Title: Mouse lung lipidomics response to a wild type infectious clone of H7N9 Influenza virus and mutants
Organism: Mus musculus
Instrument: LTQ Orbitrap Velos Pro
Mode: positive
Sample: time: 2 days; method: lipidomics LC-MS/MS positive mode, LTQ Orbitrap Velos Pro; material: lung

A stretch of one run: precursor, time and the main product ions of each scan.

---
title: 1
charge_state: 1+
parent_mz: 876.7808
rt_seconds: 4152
mz: [575.5604, 576.5367, 577.5487, 578.5484, 579.5472, 595.4982, 597.5058, 601.5800, 602.5771, 603.6411, 604.5585, 621.5952, 859.1964, 859.8322]
intensity: [15, 20, 26, 24, 17, 10, 29, 15, 22, 21, 10, 17, 9, 100]

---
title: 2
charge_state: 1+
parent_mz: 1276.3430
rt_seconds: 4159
mz: [266.9591, 281.0058, 281.9745, 324.9467, 341.0022, 341.9684, 355.0520, 356.0462, 415.0134, 429.0668, 430.0944, 503.1064, 504.1316, 1244.2634]
intensity: [10, 51, 11, 16, 46, 18, 100, 43, 9, 97, 53, 54, 38, 17]

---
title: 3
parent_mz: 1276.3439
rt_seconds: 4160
mz: [265.0051, 267.0119, 280.9927, 295.0555, 324.9525, 327.0115, 341.0739, 355.0429, 369.1257, 415.1049, 429.0458, 503.1174, 577.0840, 1243.2000]
intensity: [5, 10, 44, 4, 11, 8, 40, 100, 3, 12, 85, 65, 8, 12]

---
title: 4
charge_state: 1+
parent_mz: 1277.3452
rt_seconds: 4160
mz: [280.9666, 340.9774, 342.0806, 355.0659, 356.0533, 357.0009, 358.1214, 429.1153, 430.1134, 431.0704, 503.2399, 504.1022, 505.1409, 1246.1992]
intensity: [49, 49, 31, 92, 72, 46, 24, 100, 78, 68, 39, 50, 33, 27]

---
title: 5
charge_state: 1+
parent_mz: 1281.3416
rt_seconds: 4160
mz: [281.0749, 341.0763, 343.0984, 355.0827, 356.1052, 356.9880, 358.0859, 429.1816, 430.0549, 431.1375, 432.0775, 504.1364, 505.1163, 506.1560]
intensity: [32, 40, 31, 96, 100, 78, 38, 67, 55, 90, 35, 38, 41, 44]

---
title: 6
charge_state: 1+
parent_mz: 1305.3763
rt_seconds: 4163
mz: [281.0633, 356.1326, 357.1031, 429.0579, 430.9876, 579.1067, 589.8950, 955.9543, 1206.9495, 1219.2910, 1261.2600, 1271.5236, 1288.4951]
intensity: [7, 5, 8, 19, 30, 12, 40, 22, 16, 36, 100, 11, 94]

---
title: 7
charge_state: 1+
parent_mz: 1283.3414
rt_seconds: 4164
mz: [355.0877, 356.0963, 357.0414, 358.1567, 359.0848, 429.2072, 430.1823, 431.1351, 432.1913, 433.1720, 505.2107, 506.1157, 1250.2670, 1283.3577]
intensity: [35, 34, 65, 42, 24, 23, 22, 52, 43, 26, 24, 24, 26, 100]

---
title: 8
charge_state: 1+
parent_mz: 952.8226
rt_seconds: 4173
mz: [601.5577, 602.5548, 603.6006, 604.6096, 605.5765, 606.5546, 651.6172, 652.5813, 653.5554, 654.5624, 655.6392, 917.8208, 935.2445, 935.8738]
intensity: [4, 10, 12, 4, 9, 7, 5, 13, 15, 7, 9, 6, 7, 100]

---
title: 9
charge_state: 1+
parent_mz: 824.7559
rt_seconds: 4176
mz: [523.5209, 524.5186, 525.5170, 549.5355, 550.5402, 551.5163, 552.5178, 553.5243, 577.5555, 578.5447, 579.5146, 580.1547, 806.7427, 807.7955]
intensity: [14, 34, 27, 33, 100, 93, 25, 17, 13, 49, 43, 2, 7, 16]

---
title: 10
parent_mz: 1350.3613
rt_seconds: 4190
mz: [281.0021, 324.9376, 326.9208, 340.9763, 355.0133, 355.9481, 369.1097, 414.9762, 429.0532, 503.0740, 577.1458, 651.0221, 1316.4532, 1317.3698]
intensity: [18, 14, 8, 41, 84, 3, 6, 8, 100, 43, 7, 3, 4, 8]

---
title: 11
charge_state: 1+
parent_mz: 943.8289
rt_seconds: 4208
mz: [576.5486, 577.6506, 578.6608, 601.6384, 616.6740, 637.6493, 647.7356, 660.6909, 661.7294, 687.6526, 883.9556, 884.8779, 898.9730, 926.0078]
intensity: [28, 21, 23, 38, 23, 22, 24, 40, 35, 28, 58, 37, 21, 100]

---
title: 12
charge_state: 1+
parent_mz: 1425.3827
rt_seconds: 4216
mz: [295.1762, 328.0048, 341.1183, 342.3402, 355.1465, 356.1494, 371.1877, 429.0269, 431.0993, 503.2479, 504.1127, 727.2695, 878.5992, 1171.7235]
intensity: [24, 14, 15, 22, 19, 24, 14, 100, 33, 11, 13, 40, 12, 41]

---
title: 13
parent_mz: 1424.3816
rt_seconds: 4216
mz: [324.9114, 341.0736, 355.0619, 355.9669, 358.6727, 369.2476, 415.1053, 429.1301, 430.0107, 503.1951, 798.2656, 1206.0984, 1376.5814, 1391.0880]
intensity: [24, 66, 54, 5, 10, 8, 15, 100, 7, 42, 10, 4, 5, 23]

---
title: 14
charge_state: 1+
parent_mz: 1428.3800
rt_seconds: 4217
mz: [341.0603, 356.1221, 356.9173, 358.1895, 417.2675, 429.1041, 430.1922, 431.0240, 505.1984, 581.1624, 1366.3286, 1384.3284, 1386.4213, 1395.2762]
intensity: [70, 38, 22, 27, 26, 100, 23, 31, 30, 24, 25, 39, 24, 75]

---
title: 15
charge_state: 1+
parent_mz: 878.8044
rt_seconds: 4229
mz: [576.6744, 577.6560, 578.6328, 579.5892, 580.4747, 603.6532, 604.6348, 605.6189, 606.5870, 607.6912, 860.9835, 861.8759]
intensity: [3, 33, 100, 100, 4, 14, 55, 65, 4, 2, 3, 26]

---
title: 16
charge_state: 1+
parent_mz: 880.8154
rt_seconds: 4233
mz: [577.6442, 578.5988, 579.5907, 580.5803, 581.5696, 599.5101, 603.6694, 604.6555, 605.5978, 606.5679, 607.5981, 608.6843, 625.5273, 863.8425]
intensity: [11, 30, 82, 100, 64, 42, 7, 13, 42, 55, 43, 4, 23, 33]

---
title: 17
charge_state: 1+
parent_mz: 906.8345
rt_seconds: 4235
mz: [355.1354, 601.6229, 603.6656, 604.5990, 605.5900, 606.5988, 607.5731, 621.5853, 625.5292, 649.6700, 650.6201, 888.9105, 889.9172, 906.8268]
intensity: [4, 6, 6, 32, 66, 100, 60, 9, 31, 7, 5, 7, 29, 26]

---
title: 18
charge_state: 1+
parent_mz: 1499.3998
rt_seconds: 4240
mz: [324.8951, 326.9506, 329.0499, 355.1858, 356.3756, 357.2247, 415.1514, 429.2017, 430.1389, 504.2283, 505.1914, 1245.3756, 1276.5823, 1466.9126]
intensity: [7, 15, 12, 38, 14, 11, 17, 100, 42, 30, 7, 11, 17, 10]

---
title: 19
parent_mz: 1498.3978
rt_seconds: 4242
mz: [324.9681, 327.0801, 341.0902, 355.2076, 359.0618, 369.1947, 385.0918, 415.1264, 429.0803, 503.1430, 798.4163, 1185.4758, 1222.0248, 1243.4089]
intensity: [7, 9, 19, 51, 6, 5, 4, 8, 100, 42, 3, 13, 5, 5]

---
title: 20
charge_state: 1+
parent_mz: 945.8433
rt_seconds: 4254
mz: [601.6704, 603.6154, 604.5911, 618.4933, 661.6513, 663.6381, 689.6821, 759.8712, 882.8943, 900.9387, 903.9171, 911.0446, 927.9186, 929.1260]
intensity: [29, 28, 40, 19, 30, 22, 45, 19, 20, 35, 25, 28, 100, 54]

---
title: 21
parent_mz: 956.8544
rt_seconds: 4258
mz: [601.6179, 603.6438, 605.6401, 628.7025, 629.6936, 655.6612, 656.6430, 657.6703, 658.6295, 659.6533, 683.7325, 921.9385, 939.2789, 939.9529]
intensity: [5, 5, 5, 4, 5, 6, 14, 19, 8, 9, 5, 8, 8, 100]

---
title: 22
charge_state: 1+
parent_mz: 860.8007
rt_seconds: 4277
mz: [561.5604, 563.5602, 575.5663, 577.6475, 578.6243, 587.5681, 589.6486, 601.6073, 603.6677, 604.6505, 825.8811, 843.1648, 843.8615, 844.7975]
intensity: [40, 51, 7, 6, 7, 39, 8, 10, 7, 7, 4, 10, 100, 2]

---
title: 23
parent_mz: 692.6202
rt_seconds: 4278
mz: [369.3444, 370.3265, 371.4202, 407.2746, 551.8182, 562.3690, 577.5125, 629.1961, 632.6746, 634.4996, 657.7604, 673.6517, 674.6444, 675.7118]
intensity: [37, 100, 52, 4, 3, 4, 4, 4, 6, 6, 13, 5, 42, 68]

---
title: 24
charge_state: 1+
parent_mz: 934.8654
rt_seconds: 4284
mz: [604.8009, 605.6237, 606.6735, 607.6571, 630.5901, 631.7800, 632.7053, 633.6609, 634.5627, 635.5337, 649.6841, 650.5785, 917.2804, 918.0195]
intensity: [23, 65, 62, 20, 15, 17, 18, 90, 100, 79, 34, 52, 33, 76]

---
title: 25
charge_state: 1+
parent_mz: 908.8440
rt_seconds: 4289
mz: [580.7099, 603.6324, 604.5957, 605.5931, 606.5967, 607.6128, 608.6018, 609.6108, 625.5275, 627.5651, 634.7032, 635.6884, 890.7024, 891.8610]
intensity: [5, 5, 13, 46, 82, 100, 90, 58, 34, 45, 6, 5, 5, 27]

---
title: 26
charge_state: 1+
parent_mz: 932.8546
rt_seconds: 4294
mz: [602.5730, 603.5831, 604.6067, 605.5760, 606.5652, 607.6555, 630.5792, 631.6128, 632.6235, 633.6405, 634.6395, 635.6215, 897.9482, 915.8647]
intensity: [9, 26, 47, 50, 7, 9, 20, 45, 70, 87, 13, 14, 8, 100]

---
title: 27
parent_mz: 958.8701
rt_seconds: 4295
mz: [602.5700, 603.5833, 630.6167, 631.6434, 632.6851, 657.6927, 658.6576, 659.6649, 660.6741, 661.6552, 684.7162, 685.7625, 923.8964, 941.9152]
intensity: [12, 14, 10, 16, 5, 10, 23, 36, 14, 18, 5, 5, 9, 100]

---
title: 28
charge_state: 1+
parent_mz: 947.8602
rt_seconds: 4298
mz: [601.6490, 602.6710, 603.6887, 606.8044, 609.6105, 618.5785, 620.6356, 646.6682, 647.6718, 648.7050, 665.6591, 902.8158, 929.8860, 930.9437]
intensity: [56, 50, 28, 33, 32, 38, 85, 36, 67, 58, 28, 30, 100, 86]

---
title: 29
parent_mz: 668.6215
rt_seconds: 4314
mz: [311.2357, 314.1450, 369.4150, 370.3297, 371.3440, 372.1667, 587.6451, 590.4851, 594.6749, 605.5217, 623.4073, 633.7075, 650.6328, 651.6240]
intensity: [7, 3, 35, 100, 73, 3, 3, 2, 3, 3, 5, 2, 16, 8]

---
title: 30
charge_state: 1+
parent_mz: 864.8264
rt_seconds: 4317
mz: [537.5684, 551.6156, 563.5743, 564.6320, 565.6057, 577.6619, 579.6578, 589.6334, 590.5784, 591.5995, 605.6476, 819.8999, 846.7067, 847.8080]
intensity: [56, 10, 100, 33, 75, 42, 8, 5, 17, 62, 15, 6, 16, 44]

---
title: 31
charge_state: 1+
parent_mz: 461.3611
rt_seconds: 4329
mz: [85.0683, 99.0636, 113.0566, 141.0661, 148.9479, 155.0495, 166.9712, 288.0119, 289.1059, 303.0776, 307.1541, 321.1859, 405.0773, 443.3954]
intensity: [25, 29, 5, 66, 13, 47, 3, 6, 100, 76, 39, 36, 4, 19]

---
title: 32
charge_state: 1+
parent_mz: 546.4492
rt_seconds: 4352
mz: [446.1599, 447.3315, 448.2527, 483.3002, 486.4374, 493.3553, 501.3500, 504.6074, 510.2973, 511.3977, 527.5118, 528.4285, 529.3330, 530.3229]
intensity: [3, 100, 3, 3, 4, 2, 4, 2, 2, 4, 6, 23, 45, 2]

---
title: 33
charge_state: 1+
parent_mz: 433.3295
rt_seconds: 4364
mz: [85.1053, 99.0811, 127.0746, 141.0675, 148.9874, 275.1523, 289.0954, 293.1536, 307.1835, 319.0073, 320.9457, 322.9099, 415.4126, 416.4122]
intensity: [31, 16, 60, 66, 22, 98, 100, 31, 26, 4, 25, 25, 17, 4]

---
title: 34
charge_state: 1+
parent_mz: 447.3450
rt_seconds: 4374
mz: [85.0750, 99.0572, 141.0371, 148.9385, 167.0035, 289.0433, 307.1293, 307.7394, 431.1458]
intensity: [17, 14, 64, 6, 1, 100, 34, 1, 2]

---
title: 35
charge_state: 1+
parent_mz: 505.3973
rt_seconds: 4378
mz: [281.1049, 282.0337, 283.0236, 417.0869, 445.4682, 447.3331, 459.3845, 460.3298, 469.4887, 486.4453, 487.4601, 488.3496, 489.2591, 496.9893]
intensity: [9, 5, 15, 14, 14, 11, 6, 19, 10, 5, 100, 19, 5, 10]

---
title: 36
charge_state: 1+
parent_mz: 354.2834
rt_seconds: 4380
mz: [103.0779, 175.0946, 335.1699, 337.2929]
intensity: [100, 69, 1, 28]

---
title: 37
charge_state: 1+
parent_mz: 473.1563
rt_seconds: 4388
mz: [95.0852, 100.1117, 103.0749, 116.9675, 123.0798, 134.9784, 152.9884, 195.0349, 209.0786, 237.0818, 263.0451, 305.0921, 361.1537, 417.2166]
intensity: [3, 6, 13, 53, 4, 3, 2, 100, 4, 9, 3, 9, 11, 7]

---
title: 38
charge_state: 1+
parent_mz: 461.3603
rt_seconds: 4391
mz: [85.0989, 99.0968, 113.0865, 141.0748, 149.0103, 155.1466, 289.1842, 303.1547, 307.2147, 321.2163, 387.2429, 405.3268, 443.3232, 444.3397]
intensity: [30, 38, 6, 77, 12, 52, 100, 95, 49, 38, 5, 5, 30, 4]

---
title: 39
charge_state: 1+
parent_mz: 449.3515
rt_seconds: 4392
mz: [85.0644, 99.1313, 100.1095, 141.0949, 142.1523, 143.1287, 289.0554, 290.1559, 291.1835, 308.1633, 309.2119, 389.4508, 403.4240, 431.3920]
intensity: [25, 28, 14, 69, 62, 17, 31, 95, 100, 28, 32, 12, 10, 63]

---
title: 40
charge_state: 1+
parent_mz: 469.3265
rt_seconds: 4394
mz: [329.1452, 337.0600, 339.1910, 370.3043, 391.4096, 409.3196, 411.2794, 423.2575, 424.4373, 433.3614, 450.4494, 451.3664, 452.3528, 460.6717]
intensity: [73, 6, 8, 6, 6, 22, 7, 25, 16, 15, 16, 100, 47, 6]

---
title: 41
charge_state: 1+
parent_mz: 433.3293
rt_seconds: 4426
mz: [85.1173, 99.1057, 127.0693, 141.0912, 148.9676, 275.1602, 289.1095, 293.1640, 307.1824, 318.9407, 320.9650, 322.9075, 415.4026, 416.2894]
intensity: [32, 16, 57, 66, 18, 83, 100, 32, 20, 3, 27, 18, 14, 5]

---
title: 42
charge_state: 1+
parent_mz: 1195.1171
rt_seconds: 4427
mz: [483.5267, 613.6442, 681.8087, 687.9475, 817.9115, 823.9146, 1022.0804, 1096.1877, 1134.3380, 1135.2968, 1159.1620, 1176.4227, 1177.2947, 1178.1984]
intensity: [4, 5, 4, 4, 4, 4, 5, 5, 5, 5, 9, 13, 25, 100]

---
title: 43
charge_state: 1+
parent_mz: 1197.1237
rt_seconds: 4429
mz: [463.5635, 533.6310, 613.8357, 756.9583, 939.7217, 1024.1045, 1137.3322, 1151.5930, 1152.5270, 1161.3124, 1162.2072, 1178.3522, 1179.4194, 1180.2518]
intensity: [6, 5, 7, 5, 6, 5, 7, 6, 6, 9, 6, 32, 89, 100]

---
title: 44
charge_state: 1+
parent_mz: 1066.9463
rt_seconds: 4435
mz: [765.7721, 926.0636, 936.0970, 992.8842, 994.8274, 1007.0863, 1008.1178, 1009.1196, 1011.1119, 1025.2538, 1032.1433, 1048.3787, 1049.1405, 1050.1470]
intensity: [7, 6, 8, 9, 6, 16, 8, 10, 8, 9, 12, 27, 100, 77]

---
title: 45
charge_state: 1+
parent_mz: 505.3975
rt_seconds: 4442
mz: [151.1538, 179.2251, 429.3895, 431.4287, 445.2793, 447.4180, 460.4179, 461.5005, 469.4481, 486.5238, 487.4333, 488.3951, 489.2570, 497.0359]
intensity: [4, 4, 6, 5, 11, 14, 19, 5, 11, 8, 100, 29, 5, 10]

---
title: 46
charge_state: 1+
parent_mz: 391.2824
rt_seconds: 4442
mz: [71.0940, 113.0799, 148.9629, 166.9606, 233.1441, 251.0305, 260.9572, 279.0880, 280.0082, 289.1140, 331.2808, 355.3994, 373.2825, 374.2492]
intensity: [11, 31, 95, 23, 3, 1, 21, 100, 2, 2, 1, 2, 11, 2]

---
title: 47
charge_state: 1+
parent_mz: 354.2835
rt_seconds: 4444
mz: [103.0427, 175.0438, 335.3714, 336.3896, 337.2115]
intensity: [100, 71, 2, 7, 31]

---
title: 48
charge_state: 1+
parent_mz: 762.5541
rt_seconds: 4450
mz: [100.1119, 124.9992, 184.0725, 185.0766, 186.0761, 495.2636, 551.3264, 607.3890, 663.4525]
intensity: [100, 2, 76, 3, 1, 8, 15, 10, 2]

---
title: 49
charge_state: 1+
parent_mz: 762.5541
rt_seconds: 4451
mz: [183.9593, 281.1612, 283.0015, 505.1570, 506.2245, 507.1398, 607.4813, 663.4724, 664.4666, 702.5831, 727.7231, 744.0667, 744.8069, 745.8256]
intensity: [17, 2, 3, 3, 3, 3, 13, 100, 2, 3, 2, 3, 9, 10]

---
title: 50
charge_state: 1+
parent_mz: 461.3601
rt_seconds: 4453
mz: [99.1233, 113.1129, 141.0814, 149.0234, 288.3320, 289.1431, 301.8026, 303.1025, 307.1760, 321.2047, 387.2784, 405.1866, 442.5134, 443.3745]
intensity: [33, 7, 77, 12, 10, 100, 5, 82, 44, 39, 4, 5, 4, 28]

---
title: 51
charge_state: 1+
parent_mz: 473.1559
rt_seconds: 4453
mz: [100.1119, 103.0751, 116.9676, 134.9776, 138.9906, 192.9472, 195.0349, 237.0818, 253.2817, 305.8805, 316.1992, 333.2367, 361.1525, 417.2167]
intensity: [3, 6, 21, 2, 1, 1, 100, 37, 1, 1, 1, 1, 5, 6]

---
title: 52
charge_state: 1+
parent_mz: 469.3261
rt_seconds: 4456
mz: [213.0709, 239.1868, 329.1342, 381.2933, 409.3882, 411.3521, 423.3474, 424.3738, 427.4639, 433.4427, 450.4294, 451.3199, 452.3509, 461.0019]
intensity: [8, 10, 99, 8, 31, 12, 14, 15, 8, 12, 14, 100, 42, 10]

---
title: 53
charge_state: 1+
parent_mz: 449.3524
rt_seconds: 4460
mz: [85.1135, 99.0594, 100.1389, 141.0377, 142.0799, 143.0703, 289.0619, 290.1078, 291.1154, 308.1522, 309.1775, 430.4663, 431.3642, 432.1840]
intensity: [20, 23, 12, 71, 60, 14, 37, 85, 100, 28, 33, 10, 74, 10]

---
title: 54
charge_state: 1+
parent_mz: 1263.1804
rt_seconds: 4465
mz: [327.3972, 407.3654, 483.4882, 614.7044, 652.8220, 754.8206, 886.8474, 893.0492, 955.1169, 1029.2687, 1164.9276, 1245.4113, 1246.3562, 1247.2101]
intensity: [6, 3, 3, 3, 3, 3, 5, 4, 3, 4, 4, 4, 10, 100]

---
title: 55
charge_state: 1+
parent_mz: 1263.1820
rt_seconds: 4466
mz: [395.4510, 449.4754, 477.5530, 531.5767, 549.5184, 655.6569, 681.8090, 823.9030, 1022.1223, 1164.4851, 1244.2688, 1245.6600, 1246.2788, 1247.4208]
intensity: [4, 5, 5, 5, 5, 5, 8, 5, 4, 4, 6, 28, 100, 5]

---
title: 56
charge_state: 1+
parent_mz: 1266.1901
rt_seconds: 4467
mz: [315.3914, 682.9768, 683.7388, 689.7137, 756.2313, 775.6016, 888.1228, 894.9705, 1206.4241, 1230.3655, 1235.9604, 1247.6731, 1248.3485, 1249.3765]
intensity: [5, 6, 5, 7, 5, 7, 6, 10, 10, 9, 8, 14, 23, 100]

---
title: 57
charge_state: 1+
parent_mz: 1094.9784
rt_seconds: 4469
mz: [538.7762, 773.8925, 795.7749, 839.6155, 1021.0536, 1033.8088, 1035.1034, 1036.0697, 1049.3729, 1059.1729, 1060.0171, 1076.3060, 1077.1494, 1078.0691]
intensity: [6, 9, 9, 11, 10, 5, 18, 9, 8, 15, 5, 27, 100, 31]

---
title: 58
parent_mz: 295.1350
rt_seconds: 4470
mz: [123.1635, 159.1336, 181.2195, 195.1977, 221.1949, 235.1017, 237.1090, 249.2852, 253.2395, 259.2344, 267.2040, 276.2562, 277.2291, 278.2990]
intensity: [10, 5, 7, 5, 7, 19, 43, 8, 9, 18, 5, 7, 100, 8]

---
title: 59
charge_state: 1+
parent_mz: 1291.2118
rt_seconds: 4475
mz: [783.8560, 795.6875, 1034.5360, 1082.2899, 1173.6741, 1218.6162, 1232.4075, 1234.2496, 1245.4980, 1247.9005, 1256.3219, 1273.5760, 1274.5044, 1275.4370]
intensity: [10, 9, 11, 9, 10, 10, 15, 15, 15, 10, 27, 23, 100, 26]

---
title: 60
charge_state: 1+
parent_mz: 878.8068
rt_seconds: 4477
mz: [576.7010, 577.6008, 578.6016, 579.5934, 580.5575, 597.5984, 603.6254, 604.6567, 605.6251, 606.4713, 623.6683, 843.9290, 860.7881, 861.8859]
intensity: [6, 81, 54, 100, 6, 3, 9, 31, 95, 5, 2, 3, 4, 21]

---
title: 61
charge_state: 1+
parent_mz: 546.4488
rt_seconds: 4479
mz: [123.1160, 141.0553, 445.7074, 446.7044, 447.3534, 465.3695, 483.3922, 486.3787, 488.3930, 495.4134, 511.5451, 527.5999, 528.4895, 529.4567]
intensity: [2, 2, 1, 5, 100, 2, 2, 2, 2, 1, 2, 3, 12, 19]

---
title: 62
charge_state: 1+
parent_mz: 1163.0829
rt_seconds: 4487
mz: [861.9077, 862.6823, 863.4197, 889.9299, 890.9198, 918.0785, 1144.4229, 1145.3251]
intensity: [100, 2, 1, 89, 1, 5, 1, 3]

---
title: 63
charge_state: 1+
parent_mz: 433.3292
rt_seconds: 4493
mz: [85.1024, 99.1203, 127.0811, 141.0897, 149.0471, 209.0140, 275.1112, 289.1001, 293.1883, 307.2141, 320.9606, 322.9473, 415.4704, 416.2982]
intensity: [28, 16, 60, 71, 24, 3, 98, 100, 31, 29, 22, 19, 17, 5]

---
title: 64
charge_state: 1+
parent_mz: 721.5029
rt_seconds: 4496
mz: [184.0734, 421.4553, 467.5166, 537.6272, 591.3840, 605.4951, 661.5201, 663.7473, 664.4758, 665.7019, 676.7142, 685.6069, 703.4884, 704.7384]
intensity: [9, 8, 11, 11, 9, 8, 59, 11, 8, 8, 11, 13, 100, 22]

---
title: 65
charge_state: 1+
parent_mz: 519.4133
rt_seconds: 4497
mz: [123.0549, 389.2773, 420.4477, 443.4305, 445.3261, 459.3403, 461.3954, 474.3902, 477.4688, 483.3466, 500.5657, 501.5264, 502.3897, 503.2025]
intensity: [6, 8, 6, 6, 6, 13, 18, 7, 8, 14, 14, 100, 20, 10]

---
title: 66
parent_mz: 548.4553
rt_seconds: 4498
mz: [305.1692, 306.1971, 418.3008, 448.3985, 449.4305, 475.4780, 488.3933, 490.4758, 493.4146, 503.5827, 513.3749, 529.9315, 530.7029, 531.6737]
intensity: [7, 10, 11, 13, 24, 6, 13, 11, 6, 8, 8, 15, 100, 70]

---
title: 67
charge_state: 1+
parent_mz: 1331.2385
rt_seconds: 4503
mz: [435.3954, 461.3823, 463.5670, 475.4736, 545.6296, 551.7468, 917.9963, 1122.1799, 1232.3184, 1271.2216, 1289.4625, 1312.5878, 1313.4443, 1314.3268]
intensity: [5, 5, 5, 6, 8, 5, 6, 5, 6, 6, 5, 5, 22, 100]

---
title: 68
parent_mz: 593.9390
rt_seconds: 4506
mz: [309.3811, 327.3284, 505.3905, 531.5279, 533.8348, 534.5598, 535.4187, 537.3745, 549.6175, 557.4829, 575.5103, 576.4874, 577.2589, 585.2402]
intensity: [11, 6, 4, 4, 100, 13, 4, 5, 5, 6, 37, 33, 15, 14]

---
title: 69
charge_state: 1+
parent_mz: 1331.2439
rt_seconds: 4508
mz: [517.4969, 600.6912, 620.7978, 749.8177, 1160.1752, 1166.2288, 1234.3960, 1245.4104, 1265.8318, 1273.7159, 1314.4387, 1315.5331, 1316.3101, 1317.2288]
intensity: [5, 5, 5, 5, 5, 5, 8, 5, 10, 5, 15, 19, 100, 9]

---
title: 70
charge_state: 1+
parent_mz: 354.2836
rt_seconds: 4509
mz: [103.1097, 175.0928, 335.3169, 337.2825]
intensity: [100, 66, 2, 29]

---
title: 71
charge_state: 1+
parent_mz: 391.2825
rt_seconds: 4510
mz: [113.1187, 148.9720, 166.9797, 195.1376, 233.0475, 251.1397, 261.1206, 277.3158, 279.1180, 289.2319, 333.4063, 355.2005, 373.2921, 374.3503]
intensity: [34, 100, 21, 1, 3, 2, 18, 1, 98, 2, 2, 1, 14, 2]

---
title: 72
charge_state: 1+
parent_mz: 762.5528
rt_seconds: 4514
mz: [100.1118, 124.9992, 184.0724, 185.0758, 495.2639, 551.3260, 607.3889, 663.4514]
intensity: [100, 2, 64, 2, 8, 15, 11, 3]

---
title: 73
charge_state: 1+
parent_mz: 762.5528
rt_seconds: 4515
mz: [183.9903, 281.1655, 431.1441, 505.3248, 507.1364, 607.4314, 663.4537, 664.3004, 702.4114, 704.7048, 717.6842, 743.9388, 744.7339, 745.7668]
intensity: [12, 2, 2, 2, 3, 10, 100, 3, 2, 2, 1, 2, 9, 6]

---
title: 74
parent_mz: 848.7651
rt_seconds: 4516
mz: [263.2082, 547.5386, 548.7818, 549.5578, 550.3846, 551.5571, 575.5658, 576.6058, 577.5914, 603.5503, 788.6167, 813.6991, 830.7484, 831.8230]
intensity: [1, 4, 1, 52, 3, 26, 100, 3, 48, 13, 1, 1, 4, 18]

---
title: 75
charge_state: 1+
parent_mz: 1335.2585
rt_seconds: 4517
mz: [600.5959, 971.3901, 1082.2507, 1221.2208, 1275.5920, 1276.7556, 1288.8455, 1290.4343, 1293.3954, 1299.4404, 1306.4542, 1316.6865, 1317.4901, 1318.3445]
intensity: [16, 15, 19, 14, 33, 25, 22, 16, 14, 19, 15, 66, 100, 85]

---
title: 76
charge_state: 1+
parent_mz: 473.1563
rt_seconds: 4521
mz: [100.1115, 103.0749, 103.8740, 116.9675, 134.9784, 195.0350, 237.0817, 249.9458, 259.1571, 292.1944, 361.1584, 384.1670, 395.4545, 417.2166]
intensity: [2, 6, 1, 21, 2, 100, 39, 1, 1, 1, 4, 1, 1, 6]

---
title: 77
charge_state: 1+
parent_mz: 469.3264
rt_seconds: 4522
mz: [171.0974, 329.2219, 330.3281, 395.4472, 409.3114, 410.3029, 411.2830, 423.4194, 424.4234, 427.4743, 433.4306, 450.4088, 451.3754, 452.3568]
intensity: [6, 100, 6, 6, 18, 8, 13, 16, 17, 9, 9, 22, 82, 34]

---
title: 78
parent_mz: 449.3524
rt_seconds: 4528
mz: [85.0929, 86.1047, 99.0987, 100.0594, 141.0601, 142.0587, 143.1299, 289.1503, 290.1747, 291.1346, 308.1717, 309.2155, 389.3657, 431.3602]
intensity: [23, 13, 16, 16, 82, 62, 13, 44, 92, 100, 27, 31, 13, 84]

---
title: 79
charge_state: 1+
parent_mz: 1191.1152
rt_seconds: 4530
mz: [861.9308, 889.8986, 890.8713, 917.9924, 918.8667, 1172.1737, 1173.2701, 1174.3069]
intensity: [2, 100, 2, 36, 1, 2, 4, 3]

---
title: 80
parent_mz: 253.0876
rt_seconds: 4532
mz: [123.1319, 137.1502, 151.1539, 169.0541, 175.1441, 189.2047, 193.0335, 195.0397, 197.1909, 207.2291, 210.9968, 217.1527, 235.1866, 236.2538]
intensity: [6, 3, 3, 12, 4, 3, 16, 18, 4, 6, 100, 12, 64, 3]

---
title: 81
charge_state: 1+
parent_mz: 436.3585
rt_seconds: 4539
mz: [100.1052, 322.9623, 324.1868, 324.9985, 337.3511, 376.3915, 377.3900, 378.2449, 390.6667, 391.3225, 401.3528, 417.4308, 418.3757, 419.3268]
intensity: [56, 1, 1, 2, 3, 3, 1, 2, 9, 100, 2, 5, 15, 6]

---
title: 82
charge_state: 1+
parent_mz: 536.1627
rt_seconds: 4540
mz: [100.1118, 149.0443, 167.0546, 221.0835, 223.0624, 225.0420, 281.0500, 299.0606, 326.9647, 341.0170, 344.9749, 359.0271, 415.0351, 417.8556]
intensity: [11, 65, 15, 13, 8, 9, 78, 100, 9, 8, 34, 15, 17, 17]

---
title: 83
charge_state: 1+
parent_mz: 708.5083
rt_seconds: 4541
mz: [100.1118, 133.0851, 184.0726, 233.1864, 251.7802, 256.2524, 277.2155, 439.1998, 495.2638, 542.5176, 551.3257, 607.3884, 663.4484, 697.4448]
intensity: [9, 2, 7, 1, 1, 1, 2, 4, 61, 1, 100, 66, 15, 1]

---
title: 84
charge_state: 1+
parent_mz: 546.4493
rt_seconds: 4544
mz: [141.1089, 289.2093, 329.3601, 447.3535, 448.3894, 452.9362, 486.4669, 510.1717, 511.3747, 527.6992, 528.5674, 529.3934, 530.5554]
intensity: [1, 2, 1, 100, 2, 1, 3, 1, 2, 2, 13, 16, 1]

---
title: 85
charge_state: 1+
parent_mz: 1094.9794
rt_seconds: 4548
mz: [537.5305, 631.6898, 645.7308, 682.7839, 793.8235, 821.8447, 900.9667, 1020.4156, 1022.8544, 1053.0961, 1059.9534, 1076.5183, 1077.2755, 1078.2275]
intensity: [12, 12, 9, 8, 14, 24, 10, 9, 9, 17, 9, 27, 76, 100]

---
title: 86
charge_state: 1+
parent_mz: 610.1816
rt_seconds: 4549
mz: [100.1118, 149.0443, 221.0836, 239.0940, 266.9977, 281.0500, 283.2625, 285.0085, 299.0605, 344.9752, 355.0686, 400.9833, 415.0353, 418.9950]
intensity: [6, 22, 32, 15, 6, 18, 6, 38, 23, 8, 100, 13, 8, 8]

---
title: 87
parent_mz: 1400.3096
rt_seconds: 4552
mz: [436.4148, 681.7935, 718.9689, 897.9204, 1146.8766, 1166.2142, 1250.6437, 1284.0035, 1322.1191, 1344.0681, 1372.5204, 1382.3774, 1383.1238, 1383.8794]
intensity: [14, 16, 11, 13, 16, 13, 21, 11, 12, 16, 12, 100, 26, 16]

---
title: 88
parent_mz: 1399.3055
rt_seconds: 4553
mz: [531.7692, 599.6492, 613.6591, 852.5243, 893.6918, 1048.9062, 1146.9005, 1217.4678, 1303.3353, 1339.3578, 1348.8975, 1369.0571, 1381.3744, 1382.4810]
intensity: [19, 21, 18, 18, 25, 17, 91, 19, 18, 19, 19, 19, 100, 71]

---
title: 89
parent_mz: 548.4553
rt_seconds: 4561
mz: [305.2090, 306.2086, 418.3071, 448.3275, 449.3416, 475.3862, 488.4494, 490.4554, 506.2332, 512.2823, 513.5231, 529.5679, 530.5272, 531.4405]
intensity: [17, 7, 9, 29, 53, 14, 10, 12, 9, 7, 8, 12, 100, 41]

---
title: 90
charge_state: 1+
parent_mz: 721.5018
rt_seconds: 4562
mz: [100.1119, 122.1501, 184.0723, 185.0764, 213.2060, 286.9601, 476.1491, 510.7945, 564.6196, 584.1033, 642.5660, 665.1747, 673.4684, 714.7596]
intensity: [19, 6, 100, 11, 5, 5, 5, 5, 5, 5, 5, 5, 5, 5]

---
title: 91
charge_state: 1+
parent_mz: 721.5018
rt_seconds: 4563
mz: [183.9857, 578.6017, 591.5199, 623.5999, 633.3884, 647.5226, 661.6136, 663.5103, 665.5297, 675.6765, 685.2457, 702.9623, 703.7435, 704.7738]
intensity: [31, 21, 12, 13, 15, 10, 62, 23, 13, 14, 17, 32, 100, 38]
